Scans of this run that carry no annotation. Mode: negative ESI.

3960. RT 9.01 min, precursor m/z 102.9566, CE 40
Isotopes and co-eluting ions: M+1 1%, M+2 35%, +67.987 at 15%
big peaks (20-100%):
59.0133	74.9613
mid-size peaks (5-20%):
57.0341	61.9878

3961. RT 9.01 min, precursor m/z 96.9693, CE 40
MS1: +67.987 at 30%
big peaks (20-100%):
78.9585
mid-size peaks (5-20%):
96.9691

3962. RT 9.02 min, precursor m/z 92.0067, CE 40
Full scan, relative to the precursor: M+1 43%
big peaks (20-100%):
65.0139

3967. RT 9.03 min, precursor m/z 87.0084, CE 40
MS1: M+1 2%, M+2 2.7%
big peaks (20-100%):
87.0084
mid-size peaks (5-20%):
58.1371	70.4748

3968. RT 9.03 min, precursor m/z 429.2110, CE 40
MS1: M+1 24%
big peaks (20-100%):
183.1017	210.1147	223.0968	280.1771	288.0527

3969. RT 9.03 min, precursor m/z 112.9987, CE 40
big peaks (20-100%):
68.9952

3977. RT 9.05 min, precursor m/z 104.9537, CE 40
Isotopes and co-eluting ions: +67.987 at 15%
big peaks (20-100%):
74.0278	76.4787

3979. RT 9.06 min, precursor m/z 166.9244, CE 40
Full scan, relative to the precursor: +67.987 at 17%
big peaks (20-100%):
110.9345	138.9297
mid-size peaks (5-20%):
166.9247

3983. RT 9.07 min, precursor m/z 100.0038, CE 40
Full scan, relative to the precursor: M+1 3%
big peaks (20-100%):
72.9927	100.0037
small peaks (0-5%):
65.3316	80.2399

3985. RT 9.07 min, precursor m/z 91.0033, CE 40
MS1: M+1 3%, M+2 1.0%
big peaks (20-100%):
65.0137	69.3395	70.4250	84.1981

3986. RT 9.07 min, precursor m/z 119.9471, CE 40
big peaks (20-100%):
61.9878

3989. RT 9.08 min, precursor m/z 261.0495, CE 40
big peaks (20-100%):
61.9877
mid-size peaks (5-20%):
51.6637	59.6394	66.1110	82.8232	85.5615	89.4603	97.4558	120.1958	124.7874	146.1054	209.5128

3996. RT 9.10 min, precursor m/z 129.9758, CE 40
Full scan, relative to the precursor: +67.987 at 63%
big peaks (20-100%):
61.9877

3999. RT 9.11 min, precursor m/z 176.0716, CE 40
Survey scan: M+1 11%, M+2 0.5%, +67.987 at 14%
big peaks (20-100%):
118.9664	146.9615	147.9647	176.0719
mid-size peaks (5-20%):
90.9711	119.9698

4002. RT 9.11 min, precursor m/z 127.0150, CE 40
big peaks (20-100%):
79.9726	82.9455	82.9849	127.0150

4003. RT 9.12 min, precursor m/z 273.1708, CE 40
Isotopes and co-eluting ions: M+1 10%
big peaks (20-100%):
52.8598	54.6937	68.5531	105.1803	108.6397	157.4717	189.7639

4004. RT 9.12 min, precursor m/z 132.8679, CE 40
big peaks (20-100%):
132.8680
small peaks (0-5%):
56.9528	78.9588	90.1153	96.9694

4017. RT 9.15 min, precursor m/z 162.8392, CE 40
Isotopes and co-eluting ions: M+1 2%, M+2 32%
big peaks (20-100%):
118.9924	162.8392
mid-size peaks (5-20%):
78.7241	106.7801	116.0538	123.6093
small peaks (0-5%):
93.8463

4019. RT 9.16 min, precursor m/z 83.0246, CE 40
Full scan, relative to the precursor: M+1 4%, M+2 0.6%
big peaks (20-100%):
83.0247
small peaks (0-5%):
66.9585

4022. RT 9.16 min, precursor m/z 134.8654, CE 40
big peaks (20-100%):
134.8657
small peaks (0-5%):
78.9585	86.9119	126.0517

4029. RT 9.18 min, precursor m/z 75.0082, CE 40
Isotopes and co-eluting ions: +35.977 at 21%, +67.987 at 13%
big peaks (20-100%):
75.0082
small peaks (0-5%):
53.3376	56.9614	70.4324	72.9923

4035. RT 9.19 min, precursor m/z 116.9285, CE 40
big peaks (20-100%):
73.0287	89.0143	116.9286
mid-size peaks (5-20%):
99.9253

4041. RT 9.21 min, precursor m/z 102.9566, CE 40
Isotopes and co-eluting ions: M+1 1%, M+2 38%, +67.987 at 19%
big peaks (20-100%):
59.0132	74.9615
mid-size peaks (5-20%):
61.9879	96.9341

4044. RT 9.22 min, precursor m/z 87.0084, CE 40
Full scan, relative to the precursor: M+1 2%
big peaks (20-100%):
87.0083
mid-size peaks (5-20%):
50.5390	60.6225	64.5420

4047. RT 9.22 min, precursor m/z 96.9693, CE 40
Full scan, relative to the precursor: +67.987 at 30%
big peaks (20-100%):
78.9585
mid-size peaks (5-20%):
96.9691

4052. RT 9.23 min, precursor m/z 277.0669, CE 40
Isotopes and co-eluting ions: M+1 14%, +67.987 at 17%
big peaks (20-100%):
141.0923	209.0805
mid-size peaks (5-20%):
181.0856	181.9558
small peaks (0-5%):
102.8581

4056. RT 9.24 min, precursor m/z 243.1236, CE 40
big peaks (20-100%):
118.9661	146.9610	174.9562
mid-size peaks (5-20%):
98.9557

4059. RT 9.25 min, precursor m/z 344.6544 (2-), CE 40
big peaks (20-100%):
56.0233	59.0133	60.4748	75.0085	81.6784	84.5103	85.0284	92.5859	96.1416	104.1898	123.0449	140.8210	209.0804	396.2936	447.3355	496.2717

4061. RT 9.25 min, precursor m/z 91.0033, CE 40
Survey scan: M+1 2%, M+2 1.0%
big peaks (20-100%):
61.4989	61.8955	77.7993

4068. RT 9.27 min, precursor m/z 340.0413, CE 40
big peaks (20-100%):
77.8154	85.8090	91.1509	102.6831	145.0128	327.8510

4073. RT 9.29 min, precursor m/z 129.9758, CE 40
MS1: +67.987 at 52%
big peaks (20-100%):
61.9879
small peaks (0-5%):
63.0396	71.9823

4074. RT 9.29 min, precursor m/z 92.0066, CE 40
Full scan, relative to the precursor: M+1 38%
big peaks (20-100%):
65.0139

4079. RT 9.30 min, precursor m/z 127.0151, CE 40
big peaks (20-100%):
82.9455	82.9889	127.0149

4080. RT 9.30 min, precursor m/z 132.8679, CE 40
big peaks (20-100%):
132.8680
mid-size peaks (5-20%):
96.9695
small peaks (0-5%):
77.8726	78.9585

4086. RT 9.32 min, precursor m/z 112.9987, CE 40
big peaks (20-100%):
68.9952

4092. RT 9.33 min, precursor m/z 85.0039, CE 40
big peaks (20-100%):
85.0039
small peaks (0-5%):
57.9927	58.9474

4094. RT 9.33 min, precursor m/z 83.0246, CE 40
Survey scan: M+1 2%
big peaks (20-100%):
83.0247
small peaks (0-5%):
66.0348	68.0013	78.0883

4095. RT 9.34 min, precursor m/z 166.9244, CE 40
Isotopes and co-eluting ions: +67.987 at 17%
big peaks (20-100%):
110.9345	138.9296
mid-size peaks (5-20%):
54.6254	90.7884	139.1022

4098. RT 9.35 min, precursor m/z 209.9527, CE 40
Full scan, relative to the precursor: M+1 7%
big peaks (20-100%):
128.9929	129.9963
mid-size peaks (5-20%):
126.9961
small peaks (0-5%):
209.9522

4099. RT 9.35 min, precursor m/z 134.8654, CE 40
big peaks (20-100%):
134.8656
small peaks (0-5%):
62.4540	67.6609	87.5260	93.8653	133.0825

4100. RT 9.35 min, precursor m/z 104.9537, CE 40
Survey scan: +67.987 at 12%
big peaks (20-100%):
58.0907	85.8173

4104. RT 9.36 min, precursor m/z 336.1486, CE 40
big peaks (20-100%):
79.9571	92.0816	119.0508	120.0538	336.1477
mid-size peaks (5-20%):
69.9065	95.1083	106.9812	141.9757	183.2095	199.0069	200.0105	287.3214	291.3590

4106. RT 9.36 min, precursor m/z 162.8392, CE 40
big peaks (20-100%):
118.9929	162.8390
mid-size peaks (5-20%):
82.8803	83.1168	119.0508	129.8831

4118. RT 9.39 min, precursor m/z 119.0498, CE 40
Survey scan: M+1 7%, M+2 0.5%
big peaks (20-100%):
119.0505
mid-size peaks (5-20%):
61.9878
small peaks (0-5%):
68.7857	71.3586	110.2999

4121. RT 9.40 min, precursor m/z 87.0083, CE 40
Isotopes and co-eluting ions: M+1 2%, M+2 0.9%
big peaks (20-100%):
87.0083
mid-size peaks (5-20%):
76.5543	77.0503	80.6673	85.1375

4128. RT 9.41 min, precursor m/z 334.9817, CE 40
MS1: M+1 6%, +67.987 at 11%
big peaks (20-100%):
119.0504	199.0070
mid-size peaks (5-20%):
79.9570	149.0242	253.0520
small peaks (0-5%):
254.0540

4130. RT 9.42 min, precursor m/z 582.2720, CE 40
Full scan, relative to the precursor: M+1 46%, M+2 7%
big peaks (20-100%):
514.2831
mid-size peaks (5-20%):
79.9571	124.0072	174.9579	190.9298	253.0810	375.7170	426.3008

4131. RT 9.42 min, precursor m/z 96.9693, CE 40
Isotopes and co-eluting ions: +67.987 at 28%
big peaks (20-100%):
78.9585
mid-size peaks (5-20%):
96.9694

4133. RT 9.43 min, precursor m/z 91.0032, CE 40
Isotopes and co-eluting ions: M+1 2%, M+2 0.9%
big peaks (20-100%):
50.1529	63.3977	71.1104

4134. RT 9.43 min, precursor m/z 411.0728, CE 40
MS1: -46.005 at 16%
big peaks (20-100%):
204.9492	301.1508	324.7921	343.2122

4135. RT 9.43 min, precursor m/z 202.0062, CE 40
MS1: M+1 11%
big peaks (20-100%):
119.0504	120.0539
mid-size peaks (5-20%):
121.0562
small peaks (0-5%):
121.0297

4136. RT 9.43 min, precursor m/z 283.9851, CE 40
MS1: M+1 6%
big peaks (20-100%):
119.0505	160.0412	199.0076
mid-size peaks (5-20%):
249.8686	264.2338	275.3260

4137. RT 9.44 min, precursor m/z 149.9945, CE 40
big peaks (20-100%):
55.9005	56.4372	61.6448	70.3197	82.9540	93.0342

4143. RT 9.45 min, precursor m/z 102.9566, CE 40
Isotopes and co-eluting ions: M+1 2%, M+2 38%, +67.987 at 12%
big peaks (20-100%):
59.0133
mid-size peaks (5-20%):
63.3078	74.9613	78.3857	80.3412	85.2848	86.5594

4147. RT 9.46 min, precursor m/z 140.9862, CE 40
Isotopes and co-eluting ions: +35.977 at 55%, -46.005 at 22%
big peaks (20-100%):
63.3829	66.6184	66.6928	78.0890	114.1112	132.7778

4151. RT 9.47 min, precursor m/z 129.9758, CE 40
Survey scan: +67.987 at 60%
big peaks (20-100%):
61.9877

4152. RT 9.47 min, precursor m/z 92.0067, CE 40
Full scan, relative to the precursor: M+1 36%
big peaks (20-100%):
65.0139

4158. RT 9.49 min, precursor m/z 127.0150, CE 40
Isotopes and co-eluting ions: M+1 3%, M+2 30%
big peaks (20-100%):
74.1001	82.9461	85.0405	86.9449	92.0807	112.0088

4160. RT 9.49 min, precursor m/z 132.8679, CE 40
big peaks (20-100%):
132.8681
mid-size peaks (5-20%):
96.9696
small peaks (0-5%):
94.9414	107.9277

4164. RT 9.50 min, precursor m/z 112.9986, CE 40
big peaks (20-100%):
68.9952

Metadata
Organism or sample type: Canis lupus familiaris
MS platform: Thermo Q Exactive Orbitrap
Study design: Serum metabolomes of diabetic dogs were compared with breed-matched healthy control dogs to test whether they resemble human type 1 diabetes. Untargeted LC-MS was run in positive and negative ion modes.
Material: serum
This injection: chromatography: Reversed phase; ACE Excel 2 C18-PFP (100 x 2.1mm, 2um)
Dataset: Canine Diabetes - Preliminary Evaluation of Testing Methods
